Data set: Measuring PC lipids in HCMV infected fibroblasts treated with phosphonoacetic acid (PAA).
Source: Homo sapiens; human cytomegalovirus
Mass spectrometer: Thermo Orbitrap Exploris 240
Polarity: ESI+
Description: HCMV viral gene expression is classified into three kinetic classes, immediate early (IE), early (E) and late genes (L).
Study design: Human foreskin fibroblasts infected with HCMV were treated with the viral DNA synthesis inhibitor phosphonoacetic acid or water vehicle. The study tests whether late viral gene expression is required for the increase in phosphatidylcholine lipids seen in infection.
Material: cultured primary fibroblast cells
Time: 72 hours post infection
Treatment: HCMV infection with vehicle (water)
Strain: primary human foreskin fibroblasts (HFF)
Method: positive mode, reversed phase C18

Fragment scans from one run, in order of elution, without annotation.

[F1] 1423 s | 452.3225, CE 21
#mass;RelativeIntensity
59.909;85
71.004;78
104.867;100
168.851;97
242.108;92
290.938;97

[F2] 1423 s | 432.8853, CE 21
#mass;RelativeIntensity
98.984;40
106.977;16
189.015;19
203.085;100
391.824;18
418.030;17
432.884;19

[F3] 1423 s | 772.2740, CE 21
#mass;RelativeIntensity
203.085;100
221.084;19
569.052;17
594.995;18
772.274;36

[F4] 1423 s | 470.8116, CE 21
#mass;RelativeIntensity
85.122;17
114.045;19
173.828;20
203.085;100

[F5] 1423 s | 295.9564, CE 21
#mass;RelativeIntensity
68.911;13
90.977;45
125.107;54
203.085;67
207.186;100
295.957;33

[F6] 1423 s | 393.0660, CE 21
#mass;RelativeIntensity
149.023;100
162.933;48
180.027;49
290.960;55

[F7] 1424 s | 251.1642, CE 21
#mass;RelativeIntensity
223.076;19
251.164;100

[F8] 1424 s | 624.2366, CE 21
#mass;RelativeIntensity
88.042;23
101.135;25
205.983;26
221.084;55
228.170;24
295.103;59
447.701;27
490.215;29
569.354;28
624.237;100

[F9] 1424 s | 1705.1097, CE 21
#mass;RelativeIntensity
183.796;82
214.463;85
258.966;76
342.608;88
806.433;100

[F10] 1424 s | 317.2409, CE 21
#mass;RelativeIntensity
102.128;100
105.847;32
137.940;34

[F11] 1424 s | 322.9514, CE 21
#mass;RelativeIntensity
53.002;95
56.082;99
116.856;86
175.219;85
263.902;100
269.133;86
316.969;88

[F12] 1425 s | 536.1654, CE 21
#mass;RelativeIntensity
73.009;34
85.886;35
206.799;36
223.064;54
281.051;33
299.062;100
334.318;32
389.726;33
415.037;55
536.164;96

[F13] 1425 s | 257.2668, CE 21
#mass;RelativeIntensity
59.887;8
116.882;7
116.964;6
154.924;7
203.085;51
257.267;100

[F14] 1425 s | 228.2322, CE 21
#mass;RelativeIntensity
62.932;6
84.893;7
145.028;6
184.970;5
228.232;100

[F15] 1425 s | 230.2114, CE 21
#mass;RelativeIntensity
52.047;31
94.087;30
97.110;29
140.143;36
198.186;100
212.201;61
230.211;86

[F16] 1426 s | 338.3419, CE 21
#mass;RelativeIntensity
52.042;12
58.933;11
118.042;10
219.030;10
338.342;100

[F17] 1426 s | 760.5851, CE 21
#mass;RelativeIntensity
184.074;86
203.085;100
281.052;25
299.062;65
300.062;17
301.059;33
342.018;17
355.070;33
356.072;19
359.027;22
361.026;26
417.033;24
429.087;32
431.083;28
432.087;17
505.108;31
702.154;17
760.585;82

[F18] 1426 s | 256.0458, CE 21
#mass;RelativeIntensity
92.966;7
114.866;8
180.095;6
194.009;65
249.105;7
256.046;100

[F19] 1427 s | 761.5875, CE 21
#mass;RelativeIntensity
184.074;72
190.935;36
281.051;42
299.062;100
300.063;48
301.060;52
375.892;43
485.589;44
492.564;40
506.102;42
590.675;39

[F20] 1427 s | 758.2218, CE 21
#mass;RelativeIntensity
149.045;5
167.055;5
221.085;8
225.043;6
239.095;6
281.051;13
299.062;33
341.019;4
344.974;2
355.070;14
359.028;16
415.036;17
429.088;16
494.273;2
503.107;11
625.034;3
745.843;3
758.221;100

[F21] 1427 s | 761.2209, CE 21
#mass;RelativeIntensity
125.063;7
129.006;7
149.045;8
178.997;8
184.073;31
299.063;11
355.070;9
432.087;11
761.221;100

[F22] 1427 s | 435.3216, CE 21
#mass;RelativeIntensity
57.379;88
69.159;89
77.244;87
108.363;100
131.333;87
144.302;92
320.183;90
350.316;80

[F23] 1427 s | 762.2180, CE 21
#mass;RelativeIntensity
93.884;13
505.103;14
598.960;13
740.724;14
762.218;100

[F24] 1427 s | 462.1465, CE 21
#mass;RelativeIntensity
57.049;15
93.092;16
116.158;21
128.917;17
203.086;100
272.162;15

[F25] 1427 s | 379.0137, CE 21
#mass;RelativeIntensity
59.963;22
82.033;18
203.086;100
293.799;18
337.974;24
379.014;32

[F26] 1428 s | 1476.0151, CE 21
#mass;RelativeIntensity
623.046;82
1026.177;95
1158.718;100
1376.716;89

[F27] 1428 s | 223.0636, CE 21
#mass;RelativeIntensity
56.001;13
139.053;12
149.023;22
173.951;13
207.031;12
223.064;100

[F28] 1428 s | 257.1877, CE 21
#mass;RelativeIntensity
99.095;8
108.046;9
125.025;9
140.843;8
157.873;8
202.090;12
203.085;45
257.188;100

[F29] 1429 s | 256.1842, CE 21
#mass;RelativeIntensity
64.927;1
194.009;13
194.876;2
256.184;100

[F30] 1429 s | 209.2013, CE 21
#mass;RelativeIntensity
49.991;2
209.201;100

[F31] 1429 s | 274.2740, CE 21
#mass;RelativeIntensity
157.195;11
165.168;11
274.274;100

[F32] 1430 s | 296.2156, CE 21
#mass;RelativeIntensity
55.903;5
90.977;16
120.923;5
125.107;27
127.923;6
207.186;48
226.792;5
296.215;100

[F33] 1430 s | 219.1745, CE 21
#mass;RelativeIntensity
56.911;5
57.986;6
61.927;5
78.904;5
189.927;5
202.078;30
203.083;7
219.175;100

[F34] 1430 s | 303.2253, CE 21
#mass;RelativeIntensity
102.128;80
202.078;100
203.083;18
232.890;14

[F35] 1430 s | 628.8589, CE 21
#mass;RelativeIntensity
69.072;17
97.117;22
202.078;100
477.342;22
497.083;19
549.964;20

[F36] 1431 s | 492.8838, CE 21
#mass;RelativeIntensity
67.968;11
102.128;100
158.964;28
202.078;67
231.905;11
280.805;12
350.127;11
395.340;13
401.294;12
412.811;13
433.958;14
492.884;17

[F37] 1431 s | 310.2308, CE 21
#mass;RelativeIntensity
125.107;18
138.172;12
179.100;13
202.078;91
207.186;26
213.029;12
310.231;100

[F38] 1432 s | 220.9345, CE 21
#mass;RelativeIntensity
51.009;23
90.977;85
134.032;16
202.078;100

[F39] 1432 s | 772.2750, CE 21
#mass;RelativeIntensity
202.077;100
221.085;19
242.203;19
295.103;23
413.770;19
559.290;20
631.312;21
772.276;36

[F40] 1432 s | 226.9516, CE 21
#mass;RelativeIntensity
90.977;40
158.964;24
161.850;18
202.078;100

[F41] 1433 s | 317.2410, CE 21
#mass;RelativeIntensity
55.073;31
66.052;40
102.128;100

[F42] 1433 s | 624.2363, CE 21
#mass;RelativeIntensity
122.048;32
189.081;33
221.085;38
222.084;27
239.095;42
268.126;33
340.144;29
369.121;51
523.857;36
624.236;100

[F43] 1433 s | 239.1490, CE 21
#mass;RelativeIntensity
62.888;41
89.060;83
102.128;100
128.062;38
133.086;65
157.149;40
197.028;43
227.021;39
239.147;76

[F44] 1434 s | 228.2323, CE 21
#mass;RelativeIntensity
55.546;7
59.559;6
63.338;6
66.707;6
75.542;7
113.978;6
121.599;7
153.350;6
154.458;6
172.285;7
205.622;6
228.232;100

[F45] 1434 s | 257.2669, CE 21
#mass;RelativeIntensity
58.968;6
66.933;6
69.027;7
185.177;6
195.014;9
210.184;6
254.207;7
257.267;100

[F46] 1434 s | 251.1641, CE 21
#mass;RelativeIntensity
58.011;7
200.952;7
203.085;100
223.076;10
251.164;47

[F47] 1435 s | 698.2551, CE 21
#mass;RelativeIntensity
149.045;17
176.897;15
210.882;16
221.084;18
225.043;21
239.095;24
281.051;17
295.103;34
299.061;17
308.779;15
322.318;16
332.799;16
369.121;33
421.070;15
506.129;16
627.210;17
698.254;100

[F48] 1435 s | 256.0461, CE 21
#mass;RelativeIntensity
163.822;7
194.009;56
256.046;100

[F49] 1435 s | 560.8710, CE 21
#mass;RelativeIntensity
68.976;68
104.079;59
156.103;61
158.964;100
178.013;64
206.142;68
283.939;59
468.898;62

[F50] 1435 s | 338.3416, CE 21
#mass;RelativeIntensity
75.054;11
90.084;12
203.085;58
338.341;100

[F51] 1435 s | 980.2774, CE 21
#mass;RelativeIntensity
202.067;100
386.294;56
406.430;48
415.711;45
415.998;58
440.388;45
464.807;46
674.954;48
980.278;97

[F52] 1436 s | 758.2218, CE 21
#mass;RelativeIntensity
149.045;4
167.055;3
184.073;2
221.085;8
225.042;4
239.095;9
281.051;12
285.009;3
299.062;28
344.976;3
355.070;12
359.029;17
415.037;12
429.088;12
431.449;2
503.106;11
658.791;2
758.222;100

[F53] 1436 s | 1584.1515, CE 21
#mass;RelativeIntensity
176.097;87
193.446;96
271.538;92
329.828;92
351.703;100
371.164;85
695.026;94

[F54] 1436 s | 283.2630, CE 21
#mass;RelativeIntensity
50.986;19
54.009;19
96.006;22
163.149;19
187.944;21
203.085;100
218.149;20
283.264;55

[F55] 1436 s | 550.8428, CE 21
#mass;RelativeIntensity
80.948;19
141.126;14
158.964;15
203.085;100
238.223;16
258.180;16
446.664;19

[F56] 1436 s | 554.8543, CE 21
#mass;RelativeIntensity
67.092;88
111.070;100
134.179;91
491.900;92

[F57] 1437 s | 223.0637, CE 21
#mass;RelativeIntensity
53.063;15
136.077;15
145.852;14
149.024;25
195.948;15
201.882;13
223.063;100

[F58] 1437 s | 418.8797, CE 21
#mass;RelativeIntensity
56.903;88
74.043;85
94.967;100
97.069;76
137.971;86
156.051;99
222.020;80

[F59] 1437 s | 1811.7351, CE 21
#mass;RelativeIntensity
368.486;100
457.513;75
596.058;83
921.236;85
976.422;80
1588.521;89

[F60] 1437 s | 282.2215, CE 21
#mass;RelativeIntensity
61.050;18
90.977;40
130.025;19
175.066;19
282.223;100

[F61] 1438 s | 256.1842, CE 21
#mass;RelativeIntensity
61.955;2
68.014;2
69.086;2
102.901;2
194.009;14
203.086;10
207.185;2
256.184;100

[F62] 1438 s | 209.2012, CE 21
#mass;RelativeIntensity
47.934;2
55.004;2
73.051;2
127.051;2
149.023;3
166.868;2
209.201;100

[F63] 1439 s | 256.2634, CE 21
#mass;RelativeIntensity
83.878;1
100.008;1
101.931;1
145.058;1
194.010;10
197.927;1
203.086;10
206.997;1
250.973;1
256.263;100

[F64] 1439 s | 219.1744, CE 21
#mass;RelativeIntensity
81.874;7
145.074;7
169.964;6
177.090;6
178.951;7
219.174;100

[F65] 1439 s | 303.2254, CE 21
#mass;RelativeIntensity
56.085;52
60.996;41
70.912;42
102.128;100
105.142;45
148.053;43
158.004;43
203.891;52
233.210;48

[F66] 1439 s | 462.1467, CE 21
#mass;RelativeIntensity
74.051;93
112.029;100
145.184;78
163.892;81
245.262;81

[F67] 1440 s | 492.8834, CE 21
#mass;RelativeIntensity
71.022;15
102.128;85
158.964;44
203.085;100
361.275;17
492.882;31

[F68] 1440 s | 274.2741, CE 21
#mass;RelativeIntensity
66.473;13
97.717;13
99.182;15
102.832;15
121.202;14
274.274;100

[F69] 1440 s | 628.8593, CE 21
#mass;RelativeIntensity
127.154;91
227.068;93
322.735;98
345.844;97
348.916;92
568.127;97
570.688;100

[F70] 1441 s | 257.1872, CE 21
#mass;RelativeIntensity
94.874;11
203.085;58
257.187;100

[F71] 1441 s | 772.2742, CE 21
#mass;RelativeIntensity
189.805;33
211.831;30
239.095;57
295.104;44
430.226;29
517.755;31
564.039;36
772.274;100

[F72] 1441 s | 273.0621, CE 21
#mass;RelativeIntensity
63.927;100
265.735;99

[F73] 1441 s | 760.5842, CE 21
#mass;RelativeIntensity
149.045;23
184.073;100
221.085;19
225.043;20
239.095;31
281.052;33
299.062;89
300.064;48
301.060;28
332.010;17
355.070;25
356.070;18
361.027;29
416.038;18
417.033;29
431.083;29
505.108;24
760.587;32

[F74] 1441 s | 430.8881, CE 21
#mass;RelativeIntensity
50.063;14
53.005;15
97.959;14
98.984;22
158.964;41
159.168;13
203.086;100
254.814;13
360.028;17
430.888;26
